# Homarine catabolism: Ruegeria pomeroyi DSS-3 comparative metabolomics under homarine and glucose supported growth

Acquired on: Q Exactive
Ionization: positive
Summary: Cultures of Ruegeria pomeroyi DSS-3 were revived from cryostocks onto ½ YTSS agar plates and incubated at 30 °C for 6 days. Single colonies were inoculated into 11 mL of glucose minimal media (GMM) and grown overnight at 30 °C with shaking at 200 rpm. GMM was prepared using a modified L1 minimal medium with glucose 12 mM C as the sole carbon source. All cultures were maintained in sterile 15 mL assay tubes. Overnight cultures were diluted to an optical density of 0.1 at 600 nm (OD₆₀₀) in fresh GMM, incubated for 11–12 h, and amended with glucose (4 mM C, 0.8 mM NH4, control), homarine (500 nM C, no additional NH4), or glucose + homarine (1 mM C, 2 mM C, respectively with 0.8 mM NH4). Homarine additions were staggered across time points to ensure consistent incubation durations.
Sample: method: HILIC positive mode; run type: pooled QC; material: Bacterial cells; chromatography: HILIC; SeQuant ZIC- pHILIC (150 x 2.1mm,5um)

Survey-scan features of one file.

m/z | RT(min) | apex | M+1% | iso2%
665.1191 | 11.23 | 9.2e4 | - | -
332.5614 | 11.24 | 3.5e4 | - | -
85.0418 | 11.24 | 2.1e4 | - | -
190.0708 | 11.25 | 1.4e5 | 11 | -
170.1304 | 11.25 | 3.0e4 | - | -
666.1209 | 11.25 | 2.5e4 | - | -
212.1434 | 11.26 | 2.2e4 | - | -
75.0559 | 11.26 | 7.8e4 | - | -
60.0673 | 11.26 | 2.1e4 | - | -
198.1852 | 11.26 | 2.2e4 | - | -
182.1306 | 11.27 | 3.4e4 | - | -
294.2059 | 11.27 | 2.7e4 | - | -
235.0804 | 11.27 | 2.1e4 | - | -
139.0501 | 11.27 | 2.1e4 | - | -
176.1027 | 11.28 | 2.0e4 | - | -
369.0502 | 11.28 | 1.9e4 | - | -
214.0061 | 11.28 | 2.1e4 | - | -
152.1007 | 11.28 | 4.5e4 | - | -
181.0113 | 11.28 | 2.7e4 | - | -
227.0412 | 11.28 | 2.1e4 | - | -
105.0449 | 11.30 | 4.0e4 | - | -
132.0767 | 11.30 | 2.5e4 | - | -
110.0603 | 11.30 | 1.9e4 | - | -
92.0710 | 11.30 | 2.1e4 | - | -
502.0950 | 11.31 | 2.4e4 | - | -
145.9853 | 11.31 | 2.4e4 | - | -
350.0553 | 11.31 | 2.1e4 | - | -
124.1001 | 11.31 | 1.9e4 | - | -
280.0917 | 11.31 | 3.1e4 | - | -
230.2477 | 11.31 | 2.3e4 | - | -
240.1422 | 11.31 | 2.2e4 | - | -
162.0086 | 11.32 | 2.4e4 | - | -
110.0715 | 11.32 | 2.2e4 | - | -
386.1917 | 11.32 | 2.0e4 | - | -
221.1129 | 11.33 | 1.1e5 | - | -
336.0870 | 11.33 | 2.8e4 | - | -
163.0751 | 11.33 | 2.6e4 | - | -
104.1073 | 11.33 | 2.1e4 | - | -
365.1049 | 11.33 | 3.9e4 | - | -
105.0447 | 11.33 | 3.3e4 | - | -
171.0457 | 11.33 | 2.4e4 | - | -
148.1117 | 11.34 | 2.4e4 | - | -
255.0948 | 11.34 | 3.2e4 | - | -
150.0263 | 11.34 | 2.8e4 | - | -
96.0811 | 11.34 | 2.2e4 | - | -
147.9650 | 11.34 | 5.2e4 | - | -
147.8920 | 11.34 | 2.2e4 | - | -
228.0344 | 11.34 | 1.9e4 | - | -
186.0162 | 11.36 | 6.0e4 | - | -
100.0760 | 11.36 | 1.0e5 | - | -
234.1163 | 11.36 | 5.7e4 | - | -
290.2684 | 11.36 | 2.6e4 | - | -
93.0451 | 11.36 | 2.5e4 | - | -
242.0785 | 11.36 | 4.1e4 | - | -
229.1989 | 11.36 | 2.4e4 | - | -
61.0403 | 11.37 | 1.6e5 | - | -
155.1542 | 11.37 | 3.7e4 | - | -
85.0765 | 11.37 | 3.2e4 | - | -
193.0277 | 11.37 | 3.1e4 | - | -
198.1487 | 11.37 | 2.1e4 | - | -
96.0448 | 11.38 | 2.5e4 | - | -
104.0373 | 11.38 | 2.4e4 | - | -
130.1590 | 11.38 | 6.7e4 | - | -
91.0546 | 11.38 | 4.0e4 | - | -
383.0409 | 11.38 | 2.9e4 | - | -
117.0660 | 11.39 | 7.2e4 | - | -
154.1338 | 11.39 | 3.1e4 | - | -
252.0788 | 11.39 | 3.1e4 | - | -
132.0766 | 11.39 | 1.9e4 | - | -
106.0526 | 11.39 | 2.6e4 | - | -
88.0510 | 11.39 | 2.5e4 | - | -
76.0764 | 11.40 | 2.1e4 | - | -
147.8920 | 11.40 | 3.8e4 | - | -
125.1074 | 11.40 | 2.3e4 | - | -
98.0604 | 11.40 | 2.2e4 | - | -
313.1430 | 11.40 | 2.1e4 | - | -
148.1551 | 11.40 | 8.9e4 | - | -
66.0345 | 11.40 | 2.5e4 | - | -
100.0761 | 11.41 | 1.1e5 | - | -
145.9852 | 11.41 | 2.5e4 | - | -
115.1232 | 11.41 | 2.8e4 | - | -
103.0522 | 11.41 | 2.7e4 | - | -
115.0948 | 11.41 | 2.6e4 | - | -
105.0449 | 11.42 | 4.1e4 | - | -
104.0595 | 11.42 | 2.6e4 | - | -
129.0659 | 11.42 | 6.9e4 | - | -
176.1394 | 11.42 | 4.3e4 | - | -
150.0261 | 11.42 | 2.7e4 | - | -
114.0663 | 11.42 | 2.5e4 | - | -
502.0950 | 11.43 | 3.2e4 | - | -
268.0601 | 11.43 | 2.9e4 | - | -
270.1480 | 11.43 | 3.9e4 | - | -
141.0738 | 11.44 | 3.4e4 | - | -
102.0341 | 11.44 | 3.1e4 | - | -
242.2225 | 11.44 | 3.1e4 | - | -
665.1186 | 11.44 | 3.0e4 | - | -
123.0805 | 11.44 | 2.6e4 | - | -
199.0435 | 11.44 | 8.0e4 | - | -
126.1025 | 11.44 | 4.8e4 | - | -
69.0454 | 11.44 | 2.5e4 | - | -
75.0559 | 11.44 | 1.1e5 | - | -
296.1165 | 11.45 | 4.7e4 | - | -
108.0811 | 11.45 | 4.0e4 | - | -
175.0710 | 11.45 | 9.9e4 | - | -
61.0485 | 11.45 | 4.9e4 | - | -
226.9866 | 11.45 | 3.9e4 | - | -
111.0918 | 11.45 | 3.8e4 | - | -
75.1004 | 11.46 | 6.5e4 | - | -
383.0409 | 11.46 | 3.8e4 | - | -
123.8796 | 11.46 | 2.6e4 | - | -
89.0350 | 11.46 | 3.5e4 | - | -
147.9312 | 11.46 | 3.4e4 | - | -
252.0787 | 11.46 | 3.9e4 | - | -
93.0407 | 11.46 | 2.9e4 | - | -
97.0764 | 11.46 | 2.9e4 | - | -
147.5930 | 11.47 | 1.4e5 | - | -
151.0677 | 11.47 | 8.0e4 | - | -
88.1126 | 11.47 | 2.7e4 | - | -
148.2277 | 11.47 | 2.6e4 | - | -
148.5292 | 11.47 | 1.2e5 | - | -
105.0449 | 11.47 | 4.6e4 | - | -
189.0867 | 11.47 | 3.7e4 | - | -
147.0916 | 11.48 | 5.9e4 | - | -
100.1124 | 11.48 | 8.6e4 | - | -
177.0618 | 11.48 | 5.6e4 | - | -
104.0595 | 11.48 | 3.5e4 | - | -
84.0304 | 11.48 | 2.8e4 | - | -
123.8812 | 11.48 | 3.6e4 | - | -
123.0917 | 11.49 | 4.8e4 | - | -
125.0710 | 11.49 | 1.6e5 | - | -
325.9965 | 11.49 | 1.0e5 | - | -
91.0295 | 11.49 | 6.3e4 | - | -
107.0606 | 11.50 | 9.2e4 | - | -
131.0472 | 11.50 | 1.4e5 | - | -
85.0513 | 11.50 | 5.3e4 | - | -
250.0506 | 11.50 | 3.2e4 | - | -
304.0146 | 11.50 | 1.4e5 | - | -
177.0545 | 11.50 | 1.0e5 | - | -
352.9084 | 11.50 | 6.0e4 | - | -
91.0506 | 11.50 | 3.5e4 | - | -
141.1134 | 11.51 | 1.1e5 | - | -
227.0336 | 11.51 | 5.8e4 | - | -
172.0602 | 11.51 | 1.0e5 | - | -
82.0657 | 11.51 | 8.5e4 | - | -
105.0448 | 11.51 | 3.8e4 | - | -
106.0523 | 11.51 | 3.6e4 | - | -
67.0423 | 11.52 | 2.7e4 | - | -
86.0491 | 11.52 | 6.6e4 | - | -
225.2072 | 11.52 | 5.3e4 | - | -
142.0504 | 11.52 | 4.5e4 | - | -
115.0949 | 11.52 | 2.8e4 | - | -
85.0419 | 11.52 | 1.0e5 | - | -
141.0003 | 11.52 | 8.4e4 | - | -
112.0508 | 11.52 | 4.5e4 | - | -
441.2587 | 11.52 | 3.2e4 | - | -
313.1431 | 11.52 | 2.6e4 | - | -
148.5294 | 11.53 | 9.3e4 | - | -
113.1076 | 11.53 | 3.4e4 | - | -
480.1129 | 11.53 | 7.3e4 | - | -
87.0922 | 11.53 | 4.0e4 | - | -
232.1194 | 11.53 | 2.8e4 | - | -
103.0869 | 11.54 | 3.6e4 | - | -
148.0939 | 11.54 | 1.2e5 | - | -
359.1477 | 11.54 | 1.1e5 | - | -
104.0595 | 11.54 | 3.9e4 | - | -
98.0716 | 11.54 | 3.9e4 | - | -
348.0699 | 11.54 | 3.4e4 | - | -
60.0673 | 11.54 | 2.8e4 | - | -
79.0422 | 11.54 | 5.9e4 | - | -
130.0861 | 11.54 | 3.3e4 | - | -
226.9864 | 11.55 | 3.4e4 | - | -
138.0912 | 11.55 | 8.2e4 | - | -
333.0600 | 11.55 | 7.9e4 | - | -
148.2270 | 11.55 | 3.1e4 | - | -
94.0655 | 11.56 | 6.3e4 | - | -
99.0557 | 11.56 | 5.3e4 | - | -
298.0520 | 11.56 | 2.8e4 | - | -
386.1915 | 11.56 | 2.2e4 | - | -
241.1542 | 11.56 | 3.7e4 | - | -
152.0313 | 11.56 | 3.6e4 | - | -
98.0604 | 11.56 | 2.5e4 | - | -
88.0398 | 11.56 | 2.2e4 | - | -
88.1126 | 11.56 | 3.5e4 | - | -
502.0946 | 11.56 | 2.9e4 | - | -
117.0660 | 11.57 | 1.3e5 | - | -
152.0471 | 11.57 | 5.4e4 | - | -
270.1479 | 11.57 | 4.2e4 | - | -
431.0323 | 11.57 | 3.5e4 | - | -
252.1438 | 11.57 | 3.5e4 | - | -
441.2589 | 11.57 | 3.0e4 | - | -
360.1501 | 11.57 | 2.3e4 | - | -
93.0407 | 11.58 | 3.7e4 | - | -
104.0372 | 11.58 | 1.9e4 | - | -
60.0581 | 11.58 | 1.5e5 | - | -
114.0664 | 11.58 | 2.2e4 | - | -
108.0811 | 11.58 | 3.7e4 | - | -
164.1009 | 11.58 | 2.5e4 | - | -
256.2634 | 11.58 | 2.0e4 | - | -
172.1159 | 11.59 | 4.3e4 | - | -
198.1854 | 11.59 | 2.3e4 | - | -
396.3941 | 11.59 | 2.3e4 | - | -
130.0221 | 11.59 | 2.1e4 | - | -
158.1539 | 11.59 | 3.6e4 | - | -
367.0935 | 11.59 | 2.7e4 | - | -
229.1986 | 11.59 | 2.4e4 | - | -
248.0195 | 11.60 | 6.1e4 | - | -
97.0400 | 11.60 | 4.1e4 | - | -
150.0262 | 11.60 | 3.3e4 | - | -
268.0602 | 11.60 | 3.0e4 | - | -
161.0959 | 11.60 | 2.5e4 | - | -
245.1132 | 11.60 | 2.2e4 | - | -
105.0448 | 11.60 | 4.4e4 | - | -
154.1339 | 11.60 | 3.1e4 | - | -
242.2224 | 11.60 | 2.2e4 | - | -
383.0408 | 11.61 | 4.0e4 | - | -
664.1156 | 11.61 | 2.6e4 | - | -
343.2953 | 11.61 | 2.2e4 | - | -
161.1072 | 11.61 | 5.2e4 | - | -
118.1227 | 11.61 | 3.4e4 | - | -
313.1430 | 11.61 | 2.7e4 | - | -
240.1422 | 11.61 | 2.1e4 | - | -
339.0771 | 11.62 | 1.4e5 | 15 | -
361.0590 | 11.62 | 1.1e5 | - | -
317.0952 | 11.62 | 9.2e4 | - | -
220.1006 | 11.62 | 8.5e4 | - | -
102.0342 | 11.62 | 2.3e4 | - | -
228.0345 | 11.62 | 2.2e4 | - | -
241.0793 | 11.62 | 6.5e4 | - | -
207.9981 | 11.62 | 5.8e4 | - | -
220.1330 | 11.62 | 2.9e4 | - | -
354.0583 | 11.62 | 2.1e4 | - | -
502.0952 | 11.63 | 2.5e4 | - | -
317.0842 | 11.63 | 2.5e4 | - | -
125.1073 | 11.63 | 2.2e4 | - | -
138.0881 | 11.63 | 1.0e5 | - | -
249.1079 | 11.63 | 4.5e4 | - | -
352.2591 | 11.63 | 2.2e4 | - | -
270.0014 | 11.64 | 2.0e4 | - | -
147.9657 | 11.64 | 1.9e4 | - | -
508.1122 | 11.64 | 2.1e4 | - | -
524.0771 | 11.64 | 2.0e4 | - | -
163.0751 | 11.65 | 2.1e4 | - | -
202.0709 | 11.65 | 3.7e4 | - | -
155.1542 | 11.65 | 2.2e4 | - | -
355.0418 | 11.65 | 2.2e4 | - | -
132.1019 | 11.65 | 2.4e4 | - | -
123.0805 | 11.65 | 2.3e4 | - | -
175.1229 | 11.65 | 2.1e4 | - | -
140.0373 | 11.66 | 2.3e4 | - | -
169.0582 | 11.67 | 2.8e4 | - | -
226.1800 | 11.67 | 1.9e4 | - | -
250.0508 | 11.67 | 3.8e4 | - | -
64.0165 | 11.69 | 7.8e4 | - | -
175.1077 | 11.69 | 7.1e4 | - | -
248.1126 | 11.69 | 4.0e4 | - | -
546.1805 | 11.71 | 3.5e4 | - | -
87.0921 | 11.71 | 9.7e4 | - | -
111.0919 | 11.71 | 9.3e4 | - | -
97.0764 | 11.71 | 7.8e4 | - | -
124.1001 | 11.71 | 4.4e4 | - | -
181.0113 | 11.71 | 4.4e4 | - | -
103.0869 | 11.71 | 4.0e4 | - | -
127.0866 | 11.71 | 3.5e4 | - | -
140.0818 | 11.71 | 3.2e4 | - | -
214.0060 | 11.71 | 3.0e4 | - | -
146.0924 | 11.71 | 3.0e4 | - | -
115.0867 | 11.71 | 2.9e4 | - | -
109.0763 | 11.71 | 2.8e4 | - | -
117.1024 | 11.71 | 2.7e4 | - | -
129.1022 | 11.71 | 2.3e4 | - | -
502.2167 | 11.72 | 4.1e4 | - | -
76.0399 | 11.72 | 1.2e5 | - | -
88.0762 | 11.72 | 9.9e4 | - | -
91.0546 | 11.72 | 2.0e4 | - | -
384.1145 | 11.73 | 2.0e4 | - | -
91.0546 | 11.76 | 2.5e4 | - | -
363.0355 | 11.76 | 3.1e4 | - | -
389.9728 | 11.76 | 1.9e4 | - | -
344.0137 | 11.78 | 2.0e4 | - | -
367.9911 | 11.78 | 4.2e4 | - | -
91.0545 | 11.78 | 2.1e4 | - | -
744.1294 | 11.78 | 2.0e4 | - | -
144.0654 | 11.79 | 9.4e4 | 8 | -
98.0604 | 11.82 | 2.8e4 | - | -
392.1159 | 11.83 | 4.0e4 | - | -
106.0865 | 11.83 | 8.8e4 | - | -
347.0123 | 11.83 | 4.2e4 | - | -
355.1634 | 11.83 | 2.9e4 | - | -
161.1284 | 11.83 | 2.4e4 | - | -
430.1953 | 11.83 | 2.1e4 | - | -
169.0800 | 11.83 | 2.0e4 | - | -
97.9917 | 11.83 | 1.0e5 | - | -
87.0445 | 11.83 | 5.3e4 | - | -
374.1942 | 11.84 | 2.4e4 | - | -
141.0736 | 11.85 | 6.2e4 | - | -
114.0552 | 11.85 | 5.7e4 | - | -
124.1001 | 11.85 | 2.2e4 | - | -
89.0423 | 11.86 | 6.4e4 | - | -
226.0110 | 11.86 | 5.6e4 | - | -
186.1067 | 11.86 | 2.6e4 | - | -
133.0589 | 11.86 | 7.3e4 | - | -
142.0498 | 11.86 | 7.0e4 | - | -
102.0455 | 11.86 | 6.2e4 | - | -
371.1866 | 11.87 | 1.4e5 | - | -
379.1495 | 11.87 | 8.7e4 | - | -
588.2333 | 11.87 | 6.1e4 | - | -
731.3019 | 11.87 | 5.6e4 | - | -
395.1167 | 11.87 | 2.4e4 | - | -
455.1228 | 11.87 | 2.0e4 | - | -
337.1528 | 11.87 | 7.9e4 | - | -
151.0696 | 11.87 | 7.4e4 | - | -
399.1271 | 11.87 | 2.0e4 | - | -
87.0446 | 11.88 | 6.4e4 | - | -
378.1495 | 11.88 | 3.1e4 | - | -
375.1404 | 11.88 | 2.8e4 | - | -
204.1173 | 11.88 | 2.0e4 | - | -
301.1318 | 11.89 | 2.5e4 | - | -
160.0603 | 11.90 | 1.0e5 | - | -
183.0263 | 11.90 | 3.0e4 | - | -
135.0481 | 11.90 | 4.6e4 | - | -
280.1024 | 11.90 | 3.0e4 | - | -
532.1651 | 11.91 | 3.2e4 | - | -
488.2010 | 11.92 | 4.9e4 | - | -
198.1487 | 11.92 | 2.2e4 | - | -
120.0656 | 11.92 | 2.1e4 | - | -
74.0243 | 11.94 | 4.2e4 | - | -
88.0398 | 11.95 | 1.1e5 | - | -
212.0220 | 11.95 | 4.5e4 | - | -
116.0344 | 11.97 | 3.2e4 | - | -
140.0817 | 11.98 | 3.4e4 | - | -
112.0872 | 11.98 | 2.9e4 | - | -
97.0764 | 11.99 | 1.5e5 | - | -
111.0919 | 11.99 | 1.4e5 | - | -
161.0920 | 11.99 | 1.4e5 | - | -
103.0869 | 11.99 | 1.0e5 | - | -
126.1026 | 11.99 | 8.1e4 | - | -
98.0717 | 11.99 | 7.5e4 | - | -
117.1024 | 11.99 | 6.3e4 | - | -
115.0868 | 11.99 | 6.0e4 | - | -
144.0654 | 11.99 | 5.7e4 | - | -
85.0765 | 11.99 | 5.4e4 | - | -
129.1023 | 11.99 | 5.1e4 | - | -
127.0866 | 11.99 | 4.9e4 | - | -
124.0870 | 11.99 | 4.7e4 | - | -
109.0763 | 11.99 | 4.1e4 | - | -
143.0812 | 11.99 | 4.0e4 | - | -
99.0921 | 11.99 | 3.7e4 | - | -
131.0815 | 11.99 | 3.6e4 | - | -
126.0663 | 11.99 | 3.4e4 | - | -
73.0767 | 11.99 | 3.3e4 | - | -
102.0665 | 11.99 | 3.1e4 | - | -
145.0971 | 11.99 | 2.7e4 | - | -
97.0843 | 11.99 | 2.5e4 | - | -
148.0795 | 11.99 | 2.2e4 | - | -
138.0549 | 11.99 | 1.9e4 | - | -
178.0085 | 12.00 | 1.3e5 | 6 | -
199.9906 | 12.01 | 2.0e4 | - | -
124.1001 | 12.02 | 8.3e4 | - | -
193.9825 | 12.02 | 1.9e4 | - | -
140.0372 | 12.02 | 3.7e4 | - | -
161.0919 | 12.03 | 1.4e5 | - | -
103.0869 | 12.03 | 1.1e5 | - | -
85.0765 | 12.03 | 9.3e4 | - | -
181.0113 | 12.03 | 9.3e4 | - | -
89.0714 | 12.03 | 8.9e4 | - | -
69.0454 | 12.03 | 8.6e4 | - | -
97.0764 | 12.03 | 7.3e4 | - | -
98.0716 | 12.03 | 7.1e4 | - | -
76.0763 | 12.03 | 6.6e4 | - | -
73.0766 | 12.03 | 6.6e4 | - | -
102.0665 | 12.03 | 6.0e4 | - | -
117.1024 | 12.03 | 5.0e4 | - | -
115.0868 | 12.03 | 4.9e4 | - | -
127.0866 | 12.03 | 4.5e4 | - | -
153.0902 | 12.03 | 4.4e4 | - | -
143.0813 | 12.03 | 3.6e4 | - | -
129.1023 | 12.03 | 3.6e4 | - | -
131.0815 | 12.03 | 3.2e4 | - | -
99.0921 | 12.03 | 2.8e4 | - | -
140.0817 | 12.03 | 2.7e4 | - | -
128.0818 | 12.03 | 2.7e4 | - | -
123.1165 | 12.03 | 2.0e4 | - | -
198.0372 | 12.06 | 2.8e4 | - | -
122.0269 | 12.07 | 2.1e4 | - | -
277.1223 | 12.09 | 1.0e5 | - | -
335.0635 | 12.10 | 3.0e4 | - | -
227.0636 | 12.10 | 2.2e4 | - | -
314.0745 | 12.10 | 2.0e4 | - | -
123.0554 | 12.10 | 6.3e4 | - | -
198.0848 | 12.11 | 8.7e4 | 8 | -
98.9845 | 12.11 | 3.7e4 | - | -
320.0826 | 12.11 | 3.4e4 | - | -
173.0209 | 12.12 | 2.7e4 | - | -
306.1292 | 12.14 | 5.2e4 | - | -
272.9800 | 12.14 | 2.0e4 | - | -
253.0793 | 12.14 | 1.9e4 | - | -
93.0407 | 12.16 | 2.3e4 | - | -
243.0589 | 12.17 | 2.5e4 | - | -
167.0228 | 12.20 | 1.5e5 | - | -
261.1208 | 12.21 | 5.3e4 | - | -
